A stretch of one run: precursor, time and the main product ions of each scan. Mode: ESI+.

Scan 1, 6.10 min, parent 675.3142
87.0437,17
95.0774,17
117.1204,20
144.0678,21
149.0543,111
163.0708,168
197.1855,27
209.0773,21
227.1226,102
245.1463,25
249.1416,17
266.1995,20
309.1622,17
334.9060,17
335.2096,21
337.1025,514
337.2316,20
343.1276,18
343.1518,34
355.2742,17
360.1829,29
361.2299,36
363.2093,24
365.0961,21
365.1331,1000
365.3835,17
366.1434,58
386.1868,18
389.1977,22
397.2111,22
415.2327,19
437.1907,139
438.1921,30
471.2578,29
506.6020,23
673.4107,18

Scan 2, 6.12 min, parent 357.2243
84.9587,59
93.0643,79
105.0293,1000
111.0237,33
121.0243,137
133.0247,33
153.0819,48
154.9320,62
156.9439,43
163.0709,277
164.1011,55
167.1076,52
175.9682,43
190.9559,50
191.1004,46
191.1463,35
197.1327,45
200.1219,36
203.0592,34
217.0769,36
219.1192,45
223.0635,34
224.1147,40
226.0254,34
227.1248,45
257.1092,38
258.1540,38
283.1558,43
312.1909,44
317.1455,34
319.2000,36
320.2191,38
323.1147,35
331.2094,35
341.2641,34
355.1824,68

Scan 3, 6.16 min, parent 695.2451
153.0903,14
165.0886,12
213.1040,14
259.0874,13
267.1039,11
275.0788,12
295.2159,11
300.1747,16
324.1818,12
335.2222,13
337.1025,282
337.2329,21
338.1009,60
339.1096,12
352.1468,12
365.1582,15
375.1799,12
381.1282,1000
381.2664,14
382.1346,206
383.1298,30
383.1845,12
383.2201,14
395.1811,16
397.0939,13
400.9674,12
416.1815,12
429.2090,11
447.9201,11
453.1949,12
457.2701,12
509.2025,22
573.0598,12
618.5218,13
625.3794,11
656.0956,15

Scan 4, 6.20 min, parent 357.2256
105.0294,1000
105.0663,46
107.0785,40
121.0232,296
135.0394,43
136.9145,47
139.0716,29
154.9295,42
163.0716,252
179.0683,44
180.0538,41
181.1044,46
183.1402,41
190.9475,82
201.1638,34
205.0750,38
215.0189,29
229.1049,42
243.1077,35
246.9715,42
247.0882,38
252.1593,35
256.0995,39
258.1355,32
261.1488,38
270.1355,44
270.9493,33
280.1831,30
287.1686,47
315.1796,41
317.0743,29
323.1210,36
327.1154,34
332.2095,32
341.1418,36
355.1711,54

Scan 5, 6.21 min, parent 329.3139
91.0500,29
95.0815,31
105.0289,700
105.0677,33
107.0805,21
109.0935,24
111.0781,31
117.0610,28
123.0424,21
123.1003,34
130.9949,29
135.1030,23
137.1308,26
137.1812,26
139.1079,25
145.0585,25
149.0553,1000
149.0828,24
163.0223,28
163.0717,29
163.1383,31
167.1095,26
173.0511,24
175.0597,27
185.0878,32
197.1076,27
216.1426,24
218.0962,36
221.1522,36
225.0607,31
231.0918,23
248.1007,30
268.2626,231
268.3318,24
269.2631,28
270.1492,28

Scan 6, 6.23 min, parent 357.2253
93.0629,44
105.0282,1000
107.0453,44
121.0254,232
121.0563,49
131.0807,50
135.0651,61
136.9214,45
138.0493,55
154.9264,147
161.0626,49
162.9604,41
163.0727,228
172.9377,81
179.0645,115
180.0663,47
190.9476,205
206.0432,49
207.1316,52
208.9662,47
211.0587,76
237.9650,48
247.1575,42
258.1442,44
259.1104,67
261.1750,51
263.0751,51
265.2128,43
289.1352,42
317.1723,49
318.1658,55
323.1117,59
332.6899,74
335.1864,46
337.1690,69
347.2100,52

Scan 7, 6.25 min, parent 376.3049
77.0323,95
81.0279,72
91.0478,64
105.0301,1000
112.0466,72
118.0466,63
121.0228,529
131.0834,183
136.9177,89
148.0563,70
149.0562,526
149.0816,66
155.0863,66
163.0720,292
169.0683,90
172.9333,70
179.0677,279
183.1135,94
197.0709,63
201.1436,78
208.2031,85
208.9628,113
229.0619,66
238.8741,83
276.1162,61
294.2739,85
323.1201,66
334.2470,70
336.2043,61
341.2420,75
343.1691,64
344.1649,73
355.0911,62
358.1869,87
359.1618,80
376.2995,87

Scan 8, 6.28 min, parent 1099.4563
177.0929,61
191.0726,63
198.1360,53
259.1452,48
261.1060,53
274.1531,55
284.1619,81
303.1727,50
337.1017,336
349.1924,48
366.1334,52
366.2387,51
372.2317,49
467.2032,47
479.2818,71
488.2549,76
491.2938,50
515.3392,47
537.8275,70
555.3229,53
620.3460,47
623.5095,64
738.3007,69
740.3738,64
781.3954,59
785.1550,46
786.9321,49
934.9252,64
962.0779,59
975.5125,50
1018.4501,108
1040.4424,61
1041.4384,49
1042.4697,62
1096.4878,58
1099.4532,1000

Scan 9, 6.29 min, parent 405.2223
95.0796,63
98.0348,84
99.0387,69
100.0190,84
105.0305,334
107.0811,84
108.0394,52
121.0609,78
123.0758,143
138.0869,65
140.9925,66
146.9723,68
149.0557,1000
151.0842,84
164.9166,62
195.0799,61
201.1430,109
215.0304,56
217.9298,52
229.0906,98
233.0787,56
247.0411,79
247.9913,63
249.0617,51
264.1944,52
267.0472,69
287.9435,69
291.1272,78
316.1844,63
337.0984,51
346.8722,68
352.2424,71
403.2826,76

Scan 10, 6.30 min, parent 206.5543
105.0294,1000
105.0603,144
120.0843,80
128.9788,93
133.0159,73
137.1035,99
149.0564,63
150.0641,57
155.0364,88
160.9878,417
161.9921,79
163.0903,80
165.9922,102
175.0264,121
178.9963,168
181.0328,69
184.0011,212
192.0867,71
197.0116,667
199.0480,85
202.0097,84

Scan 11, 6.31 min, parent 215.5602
77.0333,188
105.0297,880
106.0316,126
120.9909,83
138.0987,104
160.9876,1000
165.9881,103
172.9365,87
178.9993,600
190.9507,124
196.9776,103
197.0120,691
199.0404,101
202.0170,119

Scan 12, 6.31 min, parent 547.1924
95.0553,20
111.0757,16
121.0570,18
195.0834,19
197.0402,16
212.0850,14
228.0943,17
233.0316,19
233.0773,112
264.0848,17
279.1624,20
281.0557,16
281.1243,14
293.2114,25
297.0872,17
309.1338,19
311.1682,15
319.1724,17
331.1862,17
333.1921,18
337.1027,1000
338.1040,240
339.1092,30
355.2101,17
371.2407,17
384.2123,15
389.0464,20
399.0670,37
400.0673,17
417.0946,21
438.3089,17
463.3011,15
483.2206,15
488.2515,16
545.3130,17
545.3683,35

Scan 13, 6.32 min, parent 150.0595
76.9915,18
77.0336,315
77.0701,12
78.0368,49
81.0275,13
95.0433,31
105.0294,1000
106.0334,104
106.0665,12
134.1053,15
135.1071,13

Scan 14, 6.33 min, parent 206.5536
71.9469,90
77.0340,244
105.0278,936
106.0302,104
135.0389,96
136.9790,149
147.9794,224
150.0601,187
160.9869,368
165.9824,94
169.1313,179
178.9960,622
180.0729,109
183.9975,115
196.8901,83
197.0086,1000
201.0031,112
203.0128,111

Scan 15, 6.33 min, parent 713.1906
149.0539,62
150.0595,17
197.0110,18
215.0264,13
249.0448,12
267.0506,36
285.0631,47
286.0802,11
296.1901,11
334.0973,13
337.1010,72
338.1072,30
350.0454,16
361.2267,19
367.1995,20
369.1850,12
371.0786,79
372.0818,12
372.1091,12
384.1960,12
389.0871,59
389.1642,11
398.0648,12
399.0727,1000
400.0753,183
401.0783,41
402.0579,21
403.2105,14
411.0575,63
412.0587,26
417.0831,790
417.2593,16
418.0900,145
419.0701,21
420.0608,42
469.0488,28

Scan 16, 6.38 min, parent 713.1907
149.0575,31
215.0202,17
267.0595,31
285.0630,41
337.1011,60
338.1028,22
371.0803,37
372.0793,11
389.0891,48
399.0733,1000
399.1920,14
400.0761,218
401.0792,22
402.0556,45
403.0697,15
411.0595,52
417.0847,707
417.1521,11
418.0858,170
419.0881,43
420.0639,27
440.0919,11
469.0500,13

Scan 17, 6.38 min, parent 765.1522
121.0604,11
134.9983,11
139.1050,11
149.0576,16
227.1182,12
285.0653,21
305.1765,13
337.0995,83
338.1070,24
355.1765,11
355.2097,17
356.2068,11
371.0869,40
371.2010,11
372.0937,11
373.2323,20
389.0839,12
391.2289,15
417.2661,11
449.1449,15
451.0359,339
451.1186,16
451.1941,19
452.0352,67
453.0446,37
453.1681,12
467.0362,12
469.0456,1000
470.0521,272
471.0449,94
472.0438,21
540.9979,11
605.5624,11
669.3348,15
670.3256,12
762.4175,13

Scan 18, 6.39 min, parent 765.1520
81.0290,11
149.0550,17
162.1216,13
286.0658,12
316.0376,15
324.1696,11
334.1009,12
337.1011,74
338.1091,28
345.0670,15
347.0129,15
366.0143,14
371.0838,16
376.1063,12
389.0944,22
391.2383,14
434.0799,11
448.1297,11
449.0021,14
449.1431,11
449.2502,16
451.0349,258
451.2033,15
451.2328,16
451.2693,18
452.0366,59
453.0482,13
463.0305,12
469.0468,1000
470.0509,167
470.1290,20
471.0454,75
472.0592,17
564.9868,14
669.3326,23
749.3856,12

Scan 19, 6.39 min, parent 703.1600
149.0587,31
150.0648,20
151.1077,12
163.0687,27
197.0082,24
215.0131,12
245.1445,11
249.0382,12
255.0498,14
262.1472,11
267.0456,20
285.0175,13
285.0621,17
303.0624,11
313.1247,13
334.0901,27
337.0997,19
338.1068,29
371.0730,16
372.0833,11
385.0932,17
388.9885,11
389.0432,309
389.1853,15
390.0502,52
391.0408,44
391.2020,18
407.0548,1000
408.0596,131
409.0529,344
410.0465,34
425.0624,43
430.1781,12
514.1725,11
548.2890,11
701.3385,11

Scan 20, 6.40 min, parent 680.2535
337.1028,448
338.1056,121
339.1075,13
365.1334,1000
365.2294,17
366.1382,221
367.1385,20
367.2112,16

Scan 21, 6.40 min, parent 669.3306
149.0555,121
179.0657,33
181.1157,30
223.1585,30
267.0825,35
283.1813,34
291.1866,45
299.1577,30
337.1035,257
338.1050,130
351.0926,34
351.1343,39
353.0763,1000
354.0822,321
355.0784,115
355.2875,52
355.7215,51
356.0999,35
357.1816,31
361.0925,36
365.1352,31
371.2053,71
371.2918,31
372.2114,31
373.2232,578
373.4148,32
374.2249,151
390.3887,33
391.2359,183
392.2451,30
411.2116,30
415.2207,30
417.0692,43
425.1778,31
481.2412,38
669.3311,164

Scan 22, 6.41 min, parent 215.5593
77.0157,26
77.0371,52
84.9559,26
105.0302,1000
106.0256,51
149.9843,35
150.9796,38
160.9878,288
161.0332,28
165.9886,25
176.1212,30
178.9991,270
179.9994,57
191.0353,40
197.0101,438
198.0068,28
199.0445,31
200.0408,30
202.0149,79
202.0497,51
206.0003,32

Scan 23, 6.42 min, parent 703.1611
133.0822,25
135.0766,33
149.0569,71
176.8900,18
178.9929,27
197.0249,16
216.0260,19
261.2157,19
283.1863,17
285.0178,19
285.0578,25
315.1226,23
315.1616,17
322.0367,17
337.0952,47
338.1060,22
344.1447,18
386.0951,25
387.0924,17
387.1861,20
389.0441,340
389.1919,22
389.2471,22
390.0424,57
391.0430,96
391.1117,18
391.2447,27
392.0484,21
407.0543,1000
408.0593,219
409.0537,334
410.0572,42
411.0486,44
425.0619,43
426.0927,20
664.8782,17

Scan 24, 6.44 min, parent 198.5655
77.0317,89
95.0786,86
105.0311,878
105.0564,165
125.0246,128
125.9572,125
145.0084,131
163.0202,658
168.0224,107
175.0233,176
179.9948,207
181.0310,1000
182.0293,174
186.0416,135
190.0574,113
197.0066,255

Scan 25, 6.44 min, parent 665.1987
149.0572,73
227.1250,14
247.0795,13
253.2224,11
279.2220,11
291.1853,19
291.2287,13
334.0893,30
337.1032,1000
337.1757,13
338.1053,250
339.1083,26
347.2114,14
349.2065,21
350.1899,17
351.0802,47
351.1260,13
351.1714,18
351.2113,29
353.0768,216
354.0800,33
354.2076,17
355.0778,14
355.2085,20
357.2494,16
371.2022,36
373.2231,64
389.2295,14
391.2433,19
421.1503,12
469.0383,12
506.3632,10

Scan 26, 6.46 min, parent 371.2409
105.0292,702
107.0857,46
121.0971,41
123.0364,48
125.0609,42
125.0913,36
125.1200,41
131.0389,40
134.1262,33
137.1302,47
149.0559,1000
161.0813,35
175.0896,33
175.1403,32
189.0397,100
190.0586,42
191.0825,50
197.0100,51
197.9767,34
201.0344,39
209.0408,46
215.0172,31
217.0737,31
225.0776,34
227.0546,77
234.1081,31
245.0361,43
245.0686,136
247.0824,33
247.1171,30
251.0663,39
263.0839,59
265.1247,45
267.0543,58
277.1741,37
355.2148,49

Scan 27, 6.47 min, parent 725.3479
109.0944,26
163.0602,30
189.1233,29
193.1541,33
199.1571,35
224.0903,28
249.1344,45
278.1944,31
295.1380,27
295.2188,28
314.1672,28
319.1194,32
325.1768,42
335.1619,29
337.1025,131
378.2362,39
399.1927,44
402.2202,34
407.0052,26
409.2173,42
410.1670,33
411.2315,1000
411.2833,53
412.0086,26
412.2333,147
413.1726,70
413.2300,44
423.1281,33
464.6995,29
469.0677,34
477.2518,50
541.2961,26
612.3314,33
665.2570,26
669.4724,33
723.4825,64

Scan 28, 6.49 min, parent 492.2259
105.0296,186
106.0333,40
149.0564,214
149.1306,34
150.0531,62
163.1050,35
167.1003,66
176.0391,42
177.0903,38
195.0463,35
243.0798,41
248.0877,34
251.1682,34
262.0746,39
271.0913,53
290.0688,34
326.1586,89
333.6884,38
334.0934,1000
334.6515,42
335.0966,240
335.1590,34
336.0965,81
337.1040,49
367.2016,42
372.0801,51
373.1655,35
373.2254,45
374.2310,39
389.0515,65
389.0924,51
390.1001,52
475.0995,58
475.2520,33
476.1130,61
489.2906,37

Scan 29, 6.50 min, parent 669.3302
135.0747,64
214.1186,61
231.0862,73
233.0651,87
247.0855,223
249.2105,76
261.0967,210
279.2330,74
334.0852,81
337.1015,834
337.2314,67
338.1027,184
349.1898,68
351.1696,115
352.1424,63
353.0734,452
354.0861,110
354.2044,84
355.1125,72
355.1618,61
355.2170,191
355.2538,126
355.2757,126
357.1547,62
359.2180,88
371.2055,309
373.2237,1000
374.2287,317
389.2120,174
391.2341,526
392.2381,226
399.0729,73
510.2296,66
525.1823,94
539.1910,83
669.3255,145

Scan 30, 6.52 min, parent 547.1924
87.9709,17
93.0613,17
107.0808,17
121.0277,17
127.0349,17
149.0566,25
150.1014,18
164.1181,20
221.1500,15
227.1305,32
233.0769,133
234.0828,31
250.9278,15
255.1685,15
261.1129,18
264.1520,15
265.0962,19
279.1904,17
283.0977,19
293.1249,21
337.1019,1000
338.1042,198
339.1067,22
355.2600,17
370.2177,21
373.2216,20
383.0955,16
405.2679,22
419.7224,24
421.2234,20
467.3152,15
477.0439,16
496.2477,16
520.0424,19
545.3526,55
545.4787,19

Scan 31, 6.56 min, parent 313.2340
83.0971,18
91.0575,22
93.0690,36
95.0419,34
95.0797,39
103.0563,22
104.9287,30
105.0287,897
106.0359,24
107.0342,32
107.0821,23
109.0770,35
109.0955,24
110.0610,25
115.0031,22
121.0602,19
121.1006,26
123.1109,20
125.0519,21
129.0549,21
135.1075,28
140.1136,29
149.0560,1000
150.0583,122
151.1700,21
166.1338,26
167.1242,22
171.1129,22
201.0345,18
215.0227,19
229.0704,22
239.0583,22
241.0943,24
249.1553,42
253.1380,20
295.1967,18

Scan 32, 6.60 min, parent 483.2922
91.0510,49
95.0805,37
148.1221,46
149.0556,41
153.0854,104
169.0924,43
171.0940,56
175.1122,63
189.1055,45
205.2093,36
251.1197,62
251.1366,62
253.1389,1000
254.1447,163
255.1458,41
292.2344,41
297.3047,81
301.0923,37
317.2099,40
319.1530,107
319.2196,41
320.1885,40
320.2316,47
323.2246,57
331.2019,42
333.2422,34
337.1147,105
372.6611,44
380.2053,38
401.3132,67
419.3104,88
423.1665,41
429.2957,153
446.1882,51
447.3088,78
465.2957,47

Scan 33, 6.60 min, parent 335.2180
81.0644,77
95.0791,63
105.0291,1000
105.0762,65
106.0322,349
113.0576,82
115.9907,52
121.0239,52
121.0969,65
127.0733,66
128.9770,100
138.9649,55
149.0555,605
150.0605,559
151.0583,66
159.0763,51
167.0533,105
169.0340,78
171.0420,55
174.9874,51
184.0002,62
185.0403,102
187.0569,74
193.0009,230
197.1274,116
211.0034,65
211.0595,52
213.9491,65
215.0195,183
233.0778,51
249.0670,162
253.0723,53
273.0167,55
311.0934,55
329.1909,55
333.2399,70

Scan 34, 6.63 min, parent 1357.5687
239.0892,70
261.1047,78
337.1038,382
339.1113,46
353.0886,56
365.1333,104
367.1320,55
370.0385,47
408.2618,86
409.2468,58
540.2499,55
615.3289,47
753.4727,69
793.9825,55
805.0115,52
855.4112,73
864.3587,57
896.6763,67
909.1774,58
915.4325,58
916.4144,54
951.1523,67
985.1713,50
1011.2111,70
1050.8302,46
1111.0499,94
1115.1188,46
1159.5275,53
1208.1465,70
1239.1594,50
1280.2428,50
1282.4784,51
1344.4049,49
1353.6250,112
1357.5743,1000

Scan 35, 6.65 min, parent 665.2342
271.1710,10
291.1805,11
337.1021,581
338.1076,123
339.1086,20
351.1181,1000
351.2637,15
352.1205,200
353.0737,16
353.1272,32
365.1306,17
663.3881,15

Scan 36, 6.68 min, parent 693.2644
97.0669,15
115.0720,19
121.0656,17
161.0909,16
163.0707,16
177.1107,22
181.1123,17
189.1104,17
190.1113,15
217.1324,15
227.1343,22
240.2345,16
243.0937,29
273.2577,17
277.1834,16
295.2257,18
317.1879,15
337.1078,49
337.2597,15
351.1176,841
351.1781,17
352.1183,141
353.1245,22
365.1334,1000
365.2038,20
366.1355,246
367.1390,49
379.1510,20
379.2396,26
381.1094,29
450.1795,17
499.2455,17
575.3009,15
575.7107,15
640.3768,15
691.0840,16

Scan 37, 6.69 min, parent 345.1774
83.9970,24
91.0480,93
94.0722,27
97.0158,33
105.0285,639
105.0677,38
106.0310,95
106.0492,45
113.0525,23
119.0456,804
120.0468,33
120.0631,36
125.0637,31
149.0560,521
150.0579,37
150.0956,31
162.0655,30
163.0719,1000
163.1034,32
164.0769,65
165.0586,28
176.0815,25
179.0501,23
202.0173,30
203.0298,29
228.1473,24
249.0373,37
261.1720,30
266.8837,28
267.0432,30
282.2770,107
286.9937,26
289.1077,26
293.1848,39
311.1822,49
345.1775,58

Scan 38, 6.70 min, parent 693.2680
89.0542,29
117.0909,15
125.0849,17
132.0723,15
133.0845,21
163.1544,20
188.1013,22
195.1099,14
196.1036,16
239.2268,14
245.1455,15
247.1987,20
291.2360,17
295.2192,14
296.2069,16
337.1015,79
351.1171,784
351.2079,21
352.1205,161
353.1213,16
355.1031,18
359.6826,20
365.1327,1000
365.2512,19
366.1383,237
367.1355,35
368.1182,14
368.1504,15
379.1129,35
397.1222,14
401.2042,14
503.2106,16
525.2507,15
577.2327,15
657.3562,18
691.3610,15

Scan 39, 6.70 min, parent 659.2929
87.0417,21
133.0807,33
149.0541,242
163.0701,114
163.1056,24
177.1024,38
191.1023,23
227.1198,23
253.1471,22
271.1354,21
289.1154,59
290.1171,20
305.1244,24
309.0140,20
316.1210,22
322.2036,23
323.1932,27
331.1430,19
333.2011,36
337.1029,224
338.1022,30
345.0667,24
345.1779,1000
346.1828,166
347.1817,24
351.1177,89
352.1243,25
357.1541,27
386.6554,21
390.2159,19
465.2423,22
500.1728,20
533.3044,22
539.1974,24
573.5795,22
637.3661,21

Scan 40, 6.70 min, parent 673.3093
105.0288,69
120.0443,30
131.0799,39
133.0982,33
149.0554,128
150.0572,39
153.0834,41
163.0717,314
165.0913,34
175.1031,38
177.1047,37
215.1052,33
219.1110,30
227.1257,53
289.1201,126
293.1300,45
309.1853,50
331.1880,34
337.0962,83
345.1770,1000
345.2689,36
346.1837,167
351.1192,191
355.2412,32
357.1986,40
365.1360,139
366.1403,76
407.1828,32
409.1282,60
410.1418,31
437.1863,32
448.2014,38
551.1912,41
569.1757,32
657.3580,34
671.3986,30

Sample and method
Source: Homo sapiens
MS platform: maXis
Study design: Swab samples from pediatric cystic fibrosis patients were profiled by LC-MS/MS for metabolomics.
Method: maXis LC-MS/MS
Clinical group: pediatric cystic fibrosis
Data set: Pediatric CF samples
Keywords: Cystic fibrosis, pediatric
Accession: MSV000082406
